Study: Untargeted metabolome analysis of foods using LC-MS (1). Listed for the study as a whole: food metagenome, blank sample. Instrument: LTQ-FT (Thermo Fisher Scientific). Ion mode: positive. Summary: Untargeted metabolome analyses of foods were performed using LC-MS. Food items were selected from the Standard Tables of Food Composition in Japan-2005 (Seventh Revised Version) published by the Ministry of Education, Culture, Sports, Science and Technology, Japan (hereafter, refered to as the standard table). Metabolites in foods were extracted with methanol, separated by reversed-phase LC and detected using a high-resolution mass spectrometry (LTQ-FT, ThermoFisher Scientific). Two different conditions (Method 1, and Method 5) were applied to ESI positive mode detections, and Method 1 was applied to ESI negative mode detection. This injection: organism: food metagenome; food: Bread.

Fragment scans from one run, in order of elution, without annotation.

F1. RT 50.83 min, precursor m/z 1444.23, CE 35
**dominant (>70%)** 1412.9126
**major (30-70%)** 992.3523 865.9809 1304.0916 502.1289
**minor (10-30%)** 1411.3434 1094.9471 982.6135 985.8821 593.9804 428.2035 1345.0398 1043.2273 1172.9453

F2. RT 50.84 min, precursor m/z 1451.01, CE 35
**dominant (>70%)** 690.2693 1313.6130 1433.8560
**major (30-70%)** 1191.5884 748.8249
**minor (10-30%)** 1423.3824 1175.7515 1435.4000

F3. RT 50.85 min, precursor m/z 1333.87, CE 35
**dominant (>70%)** 1305.6078 948.7406 443.1620 711.4990 495.9711 913.3026
**major (30-70%)** 829.9827 1109.8865 809.6427
**minor (10-30%)** 1315.7120 1246.2432

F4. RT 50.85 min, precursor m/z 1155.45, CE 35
**dominant (>70%)** 1124.8591 1128.5726 952.4158
**major (30-70%)** 1007.3173 1110.7899 793.2293
**minor (10-30%)** 1138.5420 701.7692 419.6943

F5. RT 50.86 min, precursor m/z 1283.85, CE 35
**dominant (>70%)** 1025.8745
**major (30-70%)** 1133.9673 1259.9080 1115.0288 1167.9990
**minor (10-30%)** 1009.2281 1170.3855 1121.7599 882.5044 937.4827 1056.6678 1217.7219 499.1554 502.7544 1026.4987 1055.5072 598.5105 1261.1252

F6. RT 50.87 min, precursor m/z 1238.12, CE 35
**dominant (>70%)** 855.3807 793.4768
**major (30-70%)** 795.0781 925.7994 1131.7954 971.9980 930.7471 877.9938
**minor (10-30%)** 765.4462 757.9568 934.7955 788.7571 1029.5845 1095.2913 774.5169 570.6408 757.2406 1210.6227

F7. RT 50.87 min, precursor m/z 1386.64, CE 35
**dominant (>70%)** 1368.8151 1297.7833
**major (30-70%)** 1350.4539
**minor (10-30%)** 1357.7841 1055.8500

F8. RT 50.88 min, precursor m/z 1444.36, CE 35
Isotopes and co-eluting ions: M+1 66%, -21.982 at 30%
**dominant (>70%)** 1400.0211
**major (30-70%)** 684.5471 852.5021 759.1636
**minor (10-30%)** 1311.5073 962.6532 410.8420

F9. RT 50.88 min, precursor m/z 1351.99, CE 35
**dominant (>70%)** 1059.1147 1255.1361
**major (30-70%)** 768.2692 810.8357 789.6931
**minor (10-30%)** 1251.4530 1309.2278 1324.2517 1264.9823 1133.3962 1142.8826 1161.7581 819.5697 1195.9016
**trace (<10%)** 1223.4556

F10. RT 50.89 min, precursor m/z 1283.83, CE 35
**dominant (>70%)** 926.0199 852.5052 836.9642 1145.7402 888.1960
**major (30-70%)** 444.6580 1172.2433 675.7275 922.1049 1027.8223 1096.0518 858.9366 853.1307 939.6520 1003.2084 1265.3796 981.8414 743.9312

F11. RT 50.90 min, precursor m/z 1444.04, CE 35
**dominant (>70%)** 956.8230 1242.5959
**major (30-70%)** 1384.5970 1034.5011
**minor (10-30%)** 1224.7388 1426.3717

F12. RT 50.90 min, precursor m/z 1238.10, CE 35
**dominant (>70%)** 1086.7811 1194.4224 1217.3220 924.1312 960.3715
**major (30-70%)** 1021.5959 909.6393 1174.5128 1086.0496 1119.0824 864.8124 883.9755 598.4297 1183.0270
**minor (10-30%)** 1166.6862 1202.8569 1220.4716 571.7600

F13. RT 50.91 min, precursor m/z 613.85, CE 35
**dominant (>70%)** 586.4041
**major (30-70%)** 597.4621 553.0538 600.2427 555.8455 596.5375 585.3465 549.8876
**minor (10-30%)** 387.3641 164.9820 497.4683 344.1584 578.2779 467.3278 402.4266 463.4352 287.8486 450.4694

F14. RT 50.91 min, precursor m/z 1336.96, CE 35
**dominant (>70%)** 1306.6315 1047.1022
**major (30-70%)** 465.5379 1253.4045 1221.5505 1161.8657
**minor (10-30%)** 947.5826 1137.8398 727.8604 1022.2323

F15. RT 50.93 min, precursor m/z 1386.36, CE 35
**dominant (>70%)** 1256.5177 1293.3923
**major (30-70%)** 1355.7573 1350.7224 531.0107
**minor (10-30%)** 921.5419 1313.4531 1368.2126 788.3800 1341.5583
**trace (<10%)** 1365.8340

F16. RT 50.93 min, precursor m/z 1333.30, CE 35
**dominant (>70%)** 1248.7209 1315.7153 1246.5049 676.4778
**major (30-70%)** 962.5209 979.3130 473.5499 699.4554 1031.7291 785.2428 440.8694
**minor (10-30%)** 1306.6741 1309.5227

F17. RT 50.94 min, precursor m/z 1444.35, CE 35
**dominant (>70%)** 1427.6842
**major (30-70%)** 595.1089 1251.2483 1081.8696 1399.2943 591.7460
**minor (10-30%)** 1254.6736 512.3521

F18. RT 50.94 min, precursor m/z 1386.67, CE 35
**dominant (>70%)** 1313.1777 1368.5769 945.5903
**major (30-70%)** 1369.6918 528.2806

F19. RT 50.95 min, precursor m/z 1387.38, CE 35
**dominant (>70%)** 1314.7769 1275.9752
**major (30-70%)** 890.6125

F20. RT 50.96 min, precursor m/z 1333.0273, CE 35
**dominant (>70%)** 1314.6156
**major (30-70%)** 802.7504 1302.6575 792.3529
**minor (10-30%)** 1315.6511 500.5236 1139.6855 944.8409
**trace (<10%)** 1236.4872

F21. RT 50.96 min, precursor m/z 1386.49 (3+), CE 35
**dominant (>70%)** 1947.8627
**minor (10-30%)** 1966.0465 1980.6161 1963.9093 1921.2499 1998.4635 1928.7512
**trace (<10%)** 1957.5072 1959.5134 1877.8245 1973.0886 1996.2214

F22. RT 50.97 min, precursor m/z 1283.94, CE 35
**dominant (>70%)** 705.4644
**major (30-70%)** 854.4803 634.6969 538.5586
**minor (10-30%)** 788.0344

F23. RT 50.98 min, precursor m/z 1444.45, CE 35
**dominant (>70%)** 1400.2582 1282.5237
**major (30-70%)** 596.7394 519.9360 1415.8462 1427.8865 905.6550
**minor (10-30%)** 628.6903 970.2837

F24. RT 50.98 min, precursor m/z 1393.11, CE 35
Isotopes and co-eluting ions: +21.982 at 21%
**dominant (>70%)** 1305.7166
**major (30-70%)** 1316.7118 1263.8274 1136.3596 1167.3787
**minor (10-30%)** 1277.5776 1331.0698 1374.9789 1348.9714 1168.6935 759.1948 689.5940 762.6223 1199.6525 566.4853 1164.9008 675.4183
**trace (<10%)** 1004.7438

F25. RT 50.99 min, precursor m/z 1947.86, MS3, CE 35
**dominant (>70%)** 1936.6082 1887.3792 1922.2375
**major (30-70%)** 1934.7224
**minor (10-30%)** 1911.0291 1903.7944 1717.6604 1878.6172 1916.8335 1927.0940
**trace (<10%)** 1680.6941 1900.5955 1893.4729 1838.7917 1945.6116 1877.2698 1929.9158 1920.5862

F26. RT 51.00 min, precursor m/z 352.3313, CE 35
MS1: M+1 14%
**dominant (>70%)** 335.3044
**minor (10-30%)** 278.2391
**trace (<10%)** 295.2982 264.3204

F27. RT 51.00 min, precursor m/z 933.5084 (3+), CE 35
**dominant (>70%)** 1916.2037 1935.3024
**major (30-70%)** 1879.2780 1798.4241
**minor (10-30%)** 1114.5778 653.3775 1992.9303 1073.5255 1032.6355 1920.0482 1939.9056
**trace (<10%)** 1833.2467 915.3527 1884.5695 1825.7888 842.9711 864.9961 1999.8087

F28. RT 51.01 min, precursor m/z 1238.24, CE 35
**dominant (>70%)** 1047.1284 957.6261 1075.9602
**major (30-70%)** 1200.8116 1200.0046 1016.9613 1204.6838 1173.4688 995.5773 1042.4600 354.3684 880.5835 676.9949
**minor (10-30%)** 1189.6364 712.7178 1018.6506 683.9196 1201.9580

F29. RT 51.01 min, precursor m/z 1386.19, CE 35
**dominant (>70%)** 1360.2694 1170.3105 602.4681
**major (30-70%)** 1269.6218 1050.7506 1012.3112 1326.0116 1264.9495 823.0894

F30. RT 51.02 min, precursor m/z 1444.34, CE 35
**dominant (>70%)** 765.5079 532.4396
**major (30-70%)** 1415.8716 507.1437 1401.0427
**minor (10-30%)** 813.2451
